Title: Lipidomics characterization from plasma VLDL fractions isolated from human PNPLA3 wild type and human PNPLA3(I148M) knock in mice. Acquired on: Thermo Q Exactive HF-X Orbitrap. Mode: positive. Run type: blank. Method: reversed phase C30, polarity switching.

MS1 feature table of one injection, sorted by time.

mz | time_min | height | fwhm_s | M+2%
373.3073 | 25.42 | 2.1e5 | 21 | -
243.0193 | 25.42 | 2.1e5 | 6 | -
340.2087 | 25.42 | 1.9e5 | 22 | -
329.2065 | 25.42 | 1.8e5 | 11 | -
302.2341 | 25.42 | 1.8e5 | 5 | -
220.1557 | 25.43 | 2.2e5 | 13 | -
320.1828 | 25.43 | 2.1e5 | 10 | -
251.1980 | 25.43 | 1.9e5 | 12 | -
369.2608 | 25.43 | 1.8e5 | 8 | -
315.2391 | 25.43 | 1.6e5 | 8 | -
321.1780 | 25.45 | 2.1e5 | 14 | -
268.1960 | 25.45 | 2.0e5 | 15 | -
395.2764 | 25.45 | 1.8e5 | 4 | -
254.1974 | 25.48 | 2.2e5 | 14 | -
384.2866 | 25.48 | 1.8e5 | 13 | -
254.2054 | 25.48 | 1.6e5 | 14 | -
271.1765 | 25.48 | 1.5e5 | 17 | -
268.0141 | 25.49 | 1.4e5 | 6 | -
268.2211 | 25.49 | 1.4e5 | 12 | -
361.2708 | 25.49 | 1.3e5 | 6 | -
349.1729 | 25.51 | 1.4e5 | 16 | -
435.2211 | 25.51 | 1.3e5 | 13 | -
248.1868 | 25.51 | 1.0e5 | 9 | -
208.1444 | 25.52 | 1.4e5 | 19 | -
248.1351 | 25.52 | 1.3e5 | 18 | -
371.2152 | 25.52 | 1.2e5 | 12 | -
360.1579 | 25.54 | 2.1e5 | 12 | -
383.2516 | 25.54 | 2.1e5 | 13 | -
290.1971 | 25.54 | 1.4e5 | 17 | -
362.2044 | 25.54 | 1.1e5 | 12 | -
387.2864 | 25.54 | 9.9e4 | 17 | -
203.1390 | 25.55 | 1.7e5 | 24 | -
305.2334 | 25.55 | 1.6e5 | 16 | -
296.1829 | 25.55 | 1.6e5 | 16 | -
361.2092 | 25.55 | 1.3e5 | 12 | -
208.1556 | 25.55 | 1.3e5 | 27 | -
261.1456 | 25.55 | 1.2e5 | 21 | -
307.0313 | 25.55 | 1.1e5 | 66 | -
237.1458 | 25.55 | 1.1e5 | 19 | -
385.2307 | 25.55 | 1.1e5 | 15 | -
247.1765 | 25.57 | 1.4e5 | 16 | -
284.2077 | 25.57 | 9.5e4 | 6 | -
246.1694 | 25.57 | 9.3e4 | 9 | -
248.1616 | 25.58 | 1.9e5 | 18 | -
260.1832 | 25.58 | 1.5e5 | 16 | -
415.3175 | 25.58 | 8.6e4 | 8 | -
359.2150 | 25.60 | 1.9e5 | 13 | -
225.1093 | 25.60 | 1.5e5 | 11 | -
341.2044 | 25.60 | 1.2e5 | 14 | -
353.2045 | 25.60 | 9.5e4 | 9 | -
298.1869 | 25.60 | 8.8e4 | 6 | -
225.1879 | 25.61 | 2.2e5 | 9 | -
274.1657 | 25.61 | 2.0e5 | 12 | -
367.2201 | 25.61 | 2.0e5 | 27 | -
247.1916 | 25.61 | 1.0e5 | 11 | -
221.1510 | 25.63 | 1.3e5 | 20 | -
228.1648 | 25.63 | 1.3e5 | 26 | -
225.2344 | 25.63 | 1.3e5 | 10 | -
373.2312 | 25.63 | 1.2e5 | 7 | -
249.1343 | 25.63 | 7.5e4 | 23 | -
214.1663 | 25.64 | 1.9e5 | 15 | -
272.1832 | 25.64 | 1.8e5 | 12 | -
261.1665 | 25.64 | 1.4e5 | 10 | -
302.1353 | 25.64 | 9.4e4 | 7 | -
270.1752 | 25.64 | 8.6e4 | 13 | -
231.1565 | 25.66 | 1.1e5 | 20 | -
299.2188 | 25.66 | 7.9e4 | 7 | -
293.2445 | 25.66 | 7.8e4 | 15 | -
228.0734 | 25.67 | 1.8e5 | 25 | -
333.2759 | 25.67 | 1.7e5 | 30 | -
337.2094 | 25.67 | 1.3e5 | 21 | -
328.2089 | 25.67 | 1.1e5 | 9 | -
353.1237 | 25.67 | 1.1e5 | 23 | -
377.2650 | 25.67 | 9.7e4 | 14 | -
272.1910 | 25.67 | 9.6e4 | 6 | -
262.1212 | 25.67 | 8.6e4 | 12 | -
303.1323 | 25.67 | 8.1e4 | 24 | -
204.0553 | 25.69 | 1.3e5 | 15 | -
232.1403 | 25.69 | 8.6e4 | 7 | -
338.3415 | 25.69 | 8.5e4 | 23 | -
335.1938 | 25.69 | 7.6e4 | 7 | -
206.1399 | 25.69 | 7.0e4 | 15 | -
308.1266 | 25.70 | 9.5e4 | 14 | -
316.0016 | 25.72 | 2.2e5 | 21 | -
223.9886 | 25.72 | 1.3e5 | 14 | -
242.0451 | 25.72 | 1.0e5 | 24 | -
201.0186 | 25.72 | 7.4e4 | 4 | -
207.1493 | 25.72 | 6.7e4 | 35 | -
214.0499 | 25.73 | 1.2e5 | 26 | -
614.4842 | 25.73 | 1.1e5 | 23 | -
247.1301 | 25.73 | 8.1e4 | 5 | -
323.1461 | 25.73 | 6.7e4 | 8 | -
376.1641 | 25.75 | 1.1e5 | 19 | -
418.8798 | 25.75 | 8.4e4 | 48 | -
373.2312 | 25.76 | 7.7e4 | 7 | -
250.1037 | 25.78 | 1.9e5 | 22 | -
296.1092 | 25.78 | 1.7e5 | 17 | -
305.1934 | 25.78 | 7.9e4 | 32 | -
349.2095 | 25.78 | 7.3e4 | 21 | -
306.1672 | 25.78 | 7.0e4 | 10 | -
373.9630 | 25.78 | 6.7e4 | 28 | -
247.0497 | 25.80 | 1.9e5 | 34 | -
245.0809 | 25.80 | 7.5e4 | 21 | -
259.0699 | 25.80 | 6.8e4 | 8 | -
321.1664 | 25.81 | 7.5e4 | 5 | -
298.1986 | 25.81 | 6.8e4 | 11 | -
323.9315 | 25.82 | 1.6e5 | 35 | -
255.9441 | 25.82 | 7.4e4 | 24 | -
270.2539 | 25.82 | 7.1e4 | 37 | -
342.9625 | 25.84 | 6.8e4 | 16 | -
346.1387 | 25.84 | 6.5e4 | 23 | -
239.1610 | 25.86 | 1.5e5 | 41 | -
225.0550 | 25.88 | 9.3e4 | 30 | -
225.0655 | 25.91 | 1.9e5 | 48 | -
247.1302 | 25.91 | 7.4e4 | 6 | -
226.0499 | 25.95 | 1.0e5 | 37 | -
261.9611 | 25.98 | 7.0e4 | 48 | -
291.1773 | 26.07 | 8.8e4 | 47 | -
371.1698 | 26.23 | 1.3e5 | 52 | -
291.0574 | 26.26 | 7.7e4 | 49 | -
223.0149 | 26.31 | 7.9e4 | 23 | -
224.0680 | 26.36 | 1.0e5 | 52 | -
417.1755 | 26.40 | 2.0e5 | 48 | -
419.1706 | 26.43 | 8.8e4 | 40 | -
354.9320 | 26.62 | 6.7e4 | 38 | -
